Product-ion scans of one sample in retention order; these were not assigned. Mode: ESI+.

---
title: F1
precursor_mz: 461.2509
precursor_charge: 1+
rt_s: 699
x: [148.5172,173.4997,277.8565,299.0912,461.2513]
rel: [9,11,5,49,100]

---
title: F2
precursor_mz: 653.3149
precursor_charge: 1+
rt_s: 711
x: [102.8531,119.0499,300.7929,387.2512,405.2620,465.7921,567.3136,609.3253,653.3139]
rel: [5,5,5,7,33,5,32,100,22]

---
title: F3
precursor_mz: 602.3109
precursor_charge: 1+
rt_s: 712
x: [95.0852,116.0156,144.0106,162.0212,224.1102,231.0429,242.1202,277.2160,294.2447,295.2266,308.2043,309.1882,326.2140,334.2197,335.2030,344.1394,352.2300,362.2126,409.2520,437.2462,455.2568,527.2781]
rel: [3,3,4,7,5,18,24,9,5,5,10,17,20,10,6,29,44,4,20,5,100,6]

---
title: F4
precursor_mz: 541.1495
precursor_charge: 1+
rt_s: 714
x: [86.9721,121.0278,132.9690,242.7406,255.0650,269.0802,295.0586,295.0964,351.4177,415.1189,421.0585,421.1264,431.7552,474.4264,523.1423]
rel: [3,99,2,3,96,6,6,100,3,7,5,6,3,3,5]

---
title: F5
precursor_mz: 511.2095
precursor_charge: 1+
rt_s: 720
x: [112.1173,118.8637,135.0800,140.9210,166.1902,173.0957,209.1168,257.1092,271.0727,281.1774,307.2155,340.3346,493.9781]
rel: [6,7,64,7,7,100,92,7,91,6,6,6,6]

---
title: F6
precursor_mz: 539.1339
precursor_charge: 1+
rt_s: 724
x: [123.0196,247.9313,255.0650,285.0755,399.0863,400.0940,539.1296]
rel: [4,4,44,97,100,79,45]

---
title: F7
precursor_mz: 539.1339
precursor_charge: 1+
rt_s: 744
x: [255.0647,285.0754,373.9531,399.0860,400.0941,539.1326]
rel: [42,87,5,100,94,47]

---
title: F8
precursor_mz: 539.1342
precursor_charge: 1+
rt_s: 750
x: [186.1485,255.0639,269.0807,271.0595,399.0865,400.0942,425.9893,539.1321]
rel: [5,6,98,23,100,76,5,51]

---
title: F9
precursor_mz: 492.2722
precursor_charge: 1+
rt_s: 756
x: [98.9833,119.1348,149.1310,262.2153,302.2476,320.2181,320.2583]
rel: [7,4,4,5,18,8,100]

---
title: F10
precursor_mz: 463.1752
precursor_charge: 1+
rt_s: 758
x: [184.0947,185.7962,259.8938,264.2957,293.0802,417.1699,435.1808,445.1641,463.1747]
rel: [4,4,6,4,6,17,7,21,100]

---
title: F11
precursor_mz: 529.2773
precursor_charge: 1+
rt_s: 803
x: [173.4995,173.5183,254.6126,529.2766]
rel: [22,17,4,100]

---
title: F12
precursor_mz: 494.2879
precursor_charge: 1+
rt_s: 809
x: [98.9833,181.0787,250.1773,251.1793,266.1736,304.2629,322.2737,411.3765]
rel: [6,5,15,11,7,18,100,4]

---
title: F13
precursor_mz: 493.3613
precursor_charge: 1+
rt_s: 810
x: [190.9543,250.1774,266.1721,365.0175]
rel: [4,100,38,4]

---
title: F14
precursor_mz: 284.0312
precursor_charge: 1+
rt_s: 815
x: [115.9632,156.8557,202.1607,238.8819,242.0568,264.9029,267.0626,270.0519]
rel: [13,11,10,13,77,10,14,100]

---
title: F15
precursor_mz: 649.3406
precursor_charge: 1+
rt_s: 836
x: [103.9316,372.9879,441.8886,487.2863,577.3807,649.3404]
rel: [5,4,4,38,5,100]

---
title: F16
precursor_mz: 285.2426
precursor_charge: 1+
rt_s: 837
x: [91.9846,92.9648,95.0851,187.0152,242.0568,243.0776,267.0639,270.0517]
rel: [14,14,14,15,77,15,26,100]

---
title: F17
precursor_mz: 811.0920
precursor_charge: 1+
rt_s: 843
x: [99.0911,120.8524,144.1193,262.2528,340.0045,397.0627,415.3365,441.0524]
rel: [7,4,4,8,12,100,5,26]

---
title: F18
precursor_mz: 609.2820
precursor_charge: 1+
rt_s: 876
x: [325.3032,382.9282,511.4486,594.2543,609.2825]
rel: [4,5,5,32,100]

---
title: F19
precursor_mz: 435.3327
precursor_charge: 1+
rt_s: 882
x: [83.0856,95.0853,98.9836,135.0802,227.0831,249.0138,263.2371,292.2022,302.1849,307.2008,316.2006,337.2733,390.2160,390.2747,408.2818]
rel: [2,3,2,3,4,2,2,3,3,4,4,5,4,100,3]

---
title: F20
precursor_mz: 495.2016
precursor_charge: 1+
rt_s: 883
x: [96.8730,184.0723,308.0705,309.0760,422.4055,435.1805,462.5622,495.2010]
rel: [4,10,6,19,4,10,5,100]

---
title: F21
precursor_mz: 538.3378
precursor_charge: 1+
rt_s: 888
x: [93.8775,135.0797,173.0956,184.0725,209.1170,281.1740,281.2943,282.2791,283.2823]
rel: [6,37,22,10,60,18,16,81,100]

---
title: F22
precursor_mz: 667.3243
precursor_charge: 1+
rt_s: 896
x: [200.9802,217.8236,219.0954,247.9391,652.2927,667.3234]
rel: [3,4,4,4,11,100]

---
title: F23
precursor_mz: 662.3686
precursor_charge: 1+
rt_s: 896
x: [107.0485,135.0798,173.0959,191.1066,249.1496,267.1596,311.2998,325.1802,419.2209]
rel: [3,100,7,4,2,10,2,11,15]

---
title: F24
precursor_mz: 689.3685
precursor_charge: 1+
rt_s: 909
x: [103.0748,107.0485,135.0799,161.0956,173.0958,191.1063,209.1170,237.1483,325.1803]
rel: [2,4,100,2,12,4,38,18,19]

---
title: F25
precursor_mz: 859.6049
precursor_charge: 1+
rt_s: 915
x: [115.9274,202.0521,315.1574,441.2978,456.1989]
rel: [6,6,11,100,6]

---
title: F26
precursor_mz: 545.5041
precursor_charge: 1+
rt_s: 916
x: [103.9546,123.1163,206.2649,269.2031,275.9948,406.3675,472.4152,502.1154,545.5048]
rel: [5,45,6,6,6,11,100,6,40]

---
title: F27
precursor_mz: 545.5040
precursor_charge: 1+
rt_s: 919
x: [110.1078,123.1163,155.0628,287.1427,340.9950,406.3712,472.4147,545.5040]
rel: [6,50,5,6,6,16,100,38]

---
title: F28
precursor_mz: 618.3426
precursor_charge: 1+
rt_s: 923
x: [122.0938,135.0799,173.0963,223.1324,283.0214,289.7703,309.3216,325.1794,419.2176,507.2686]
rel: [4,100,4,22,8,5,5,7,6,4]

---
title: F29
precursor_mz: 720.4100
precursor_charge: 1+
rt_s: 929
x: [135.0800,173.0957,209.1169,251.1643,293.9731,325.1800,493.2590,670.9208]
rel: [100,15,100,6,4,39,15,4]

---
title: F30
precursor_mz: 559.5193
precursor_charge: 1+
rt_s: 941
x: [123.1162,139.1306,292.7470,359.0276,360.0294,420.3829,486.4308,486.5081,559.5192]
rel: [33,4,4,5,15,25,100,6,57]

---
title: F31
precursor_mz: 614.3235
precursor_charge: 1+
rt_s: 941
x: [103.0750,135.0807,213.0917,237.1508,269.1182,299.0619,315.1606,403.1919,497.2359,599.3035,599.4052]
rel: [4,24,89,5,6,5,63,15,26,100,6]

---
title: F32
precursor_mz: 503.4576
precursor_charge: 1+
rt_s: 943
x: [123.1162,214.0166,364.3212,414.4563,430.3676,503.4578]
rel: [23,6,23,6,100,22]

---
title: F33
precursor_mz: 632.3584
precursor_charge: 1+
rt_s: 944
x: [103.0749,107.0486,135.0799,173.0956,237.1480,325.1800,419.2212]
rel: [3,4,100,3,18,10,9]

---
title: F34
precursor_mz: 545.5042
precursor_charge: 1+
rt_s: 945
x: [106.0111,115.1109,123.1163,184.0729,406.3689,472.4146,501.0259,545.5049]
rel: [4,4,35,7,31,100,5,31]

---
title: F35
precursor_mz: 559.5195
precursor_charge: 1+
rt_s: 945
x: [95.1104,123.1162,420.3831,486.4308,559.5184]
rel: [5,41,32,100,78]

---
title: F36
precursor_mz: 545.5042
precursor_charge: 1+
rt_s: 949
x: [123.1164,351.6636,354.6928,406.3677,454.4053,472.4150,472.4887,545.5037]
rel: [28,4,4,27,4,100,6,30]

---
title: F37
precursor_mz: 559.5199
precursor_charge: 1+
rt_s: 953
x: [81.0690,95.0851,123.1163,187.0005,420.3838,458.4361,486.4302,559.5176]
rel: [4,4,38,4,38,5,97,100]

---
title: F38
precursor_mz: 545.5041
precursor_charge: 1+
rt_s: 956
x: [123.1162,201.9664,208.1282,213.7981,346.3333,406.3681,472.4151,545.5043]
rel: [43,4,4,4,5,22,100,32]

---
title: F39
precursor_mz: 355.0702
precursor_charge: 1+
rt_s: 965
x: [91.0567,266.9995,268.9782,285.0094,303.0194,308.8987,332.2001]
rel: [55,5,22,100,10,5,3]

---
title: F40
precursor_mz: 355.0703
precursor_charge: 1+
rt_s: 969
x: [91.0568,109.1004,194.9927,266.9977,268.9785,285.0095,303.0209,308.9007]
rel: [54,3,3,6,22,100,9,4]

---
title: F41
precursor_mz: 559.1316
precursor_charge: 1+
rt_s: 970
x: [97.1006,123.1159,295.3192,298.1013,420.3833,484.0769,486.4305,559.1307]
rel: [3,31,3,3,29,4,100,74]

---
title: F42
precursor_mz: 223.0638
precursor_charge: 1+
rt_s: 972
x: [82.6288,97.7550,107.4697,121.2581,173.5147,209.0111]
rel: [13,15,14,16,100,35]

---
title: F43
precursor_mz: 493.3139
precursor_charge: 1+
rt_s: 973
x: [135.0800,209.1169,225.1303,493.3132]
rel: [29,8,5,100]

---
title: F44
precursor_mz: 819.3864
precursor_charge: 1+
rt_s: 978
x: [91.0452,96.0168,202.1140,245.1505,249.1677,298.3105,607.0746,804.3588,819.3859]
rel: [5,4,4,4,4,4,4,24,100]

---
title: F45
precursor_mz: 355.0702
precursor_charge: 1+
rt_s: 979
x: [83.0852,91.0568,95.0853,106.0450,266.9980,268.9783,271.8789,285.0095,303.0200,347.9833]
rel: [3,52,4,3,5,23,3,100,9,3]

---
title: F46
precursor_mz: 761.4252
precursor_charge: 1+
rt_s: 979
x: [103.0749,107.0488,133.0642,135.0799,147.0789,161.0958,173.0957,175.1109,184.0728,191.1062,209.1169,237.1482,325.1797,327.1961,457.2370]
rel: [4,4,2,100,2,3,18,3,3,6,12,23,31,2,8]

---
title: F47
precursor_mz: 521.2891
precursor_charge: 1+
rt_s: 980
x: [124.9996,135.0799,136.0838,184.0731,226.0427,299.0599,300.0628,337.2744]
rel: [5,18,9,100,4,4,4,40]

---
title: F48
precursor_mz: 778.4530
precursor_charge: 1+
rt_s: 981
x: [103.0744,135.0798,136.0833,147.0799,161.0957,173.0952,174.1006,175.1113,183.1244,191.1068,209.1171,237.1481,325.1797,457.2368,566.6108]
rel: [3,100,5,3,3,17,3,3,3,10,17,33,40,8,3]

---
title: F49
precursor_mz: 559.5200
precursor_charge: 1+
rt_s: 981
x: [110.0965,123.1162,132.8758,278.0293,373.4401,420.3838,486.4306,559.5181]
rel: [4,33,5,4,5,27,100,93]

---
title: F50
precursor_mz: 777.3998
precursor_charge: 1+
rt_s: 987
x: [107.0486,135.0799,173.0957,191.1056,209.1169,325.1799,395.4566,457.2362]
rel: [5,100,22,5,25,20,2,2]

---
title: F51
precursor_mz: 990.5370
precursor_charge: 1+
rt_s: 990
x: [135.0799,166.9688,173.0957,209.1167,237.1480,249.8571,325.1804,536.8859]
rel: [100,5,12,48,36,6,32,7]

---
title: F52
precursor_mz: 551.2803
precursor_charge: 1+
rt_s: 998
x: [90.0502,104.9916,120.9870,144.1659,160.9816,181.1439,221.0019,247.7214,251.0502,295.0406,301.2113,491.2639,533.2692,551.2805]
rel: [4,5,4,4,14,4,4,3,4,4,28,12,24,100]

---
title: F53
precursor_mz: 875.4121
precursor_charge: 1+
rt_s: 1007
x: [192.0989,200.9505,308.3852,498.2382,803.3544,875.4123]
rel: [4,4,4,4,19,100]

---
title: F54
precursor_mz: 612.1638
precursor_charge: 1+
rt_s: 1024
x: [155.0273,223.0630,225.0427,255.2318,281.0528,283.2632,285.0099,299.0617,355.0703,404.0795]
rel: [4,32,29,18,11,18,21,100,44,5]

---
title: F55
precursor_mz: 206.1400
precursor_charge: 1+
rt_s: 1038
x: [84.9452,92.9476,97.9530,98.9609,102.9557,115.9635,116.9714,133.9741,142.9745]
rel: [4,2,3,10,8,100,88,21,2]

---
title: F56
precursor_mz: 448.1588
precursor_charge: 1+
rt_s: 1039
x: [176.0025,184.1315,210.2362,265.9750,366.1140,380.0843,382.0999,384.1146,402.1253,420.1366,420.1944]
rel: [4,4,5,4,5,10,41,22,80,100,7]

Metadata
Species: Sorghum bicolor
Instrument: Orbitrap Fusion
Preparation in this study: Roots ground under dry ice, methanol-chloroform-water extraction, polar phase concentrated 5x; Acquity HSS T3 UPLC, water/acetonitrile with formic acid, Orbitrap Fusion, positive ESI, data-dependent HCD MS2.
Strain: accession PI29
Material: root
Method: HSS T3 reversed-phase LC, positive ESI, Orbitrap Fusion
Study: Sorghum Root Metabolomics
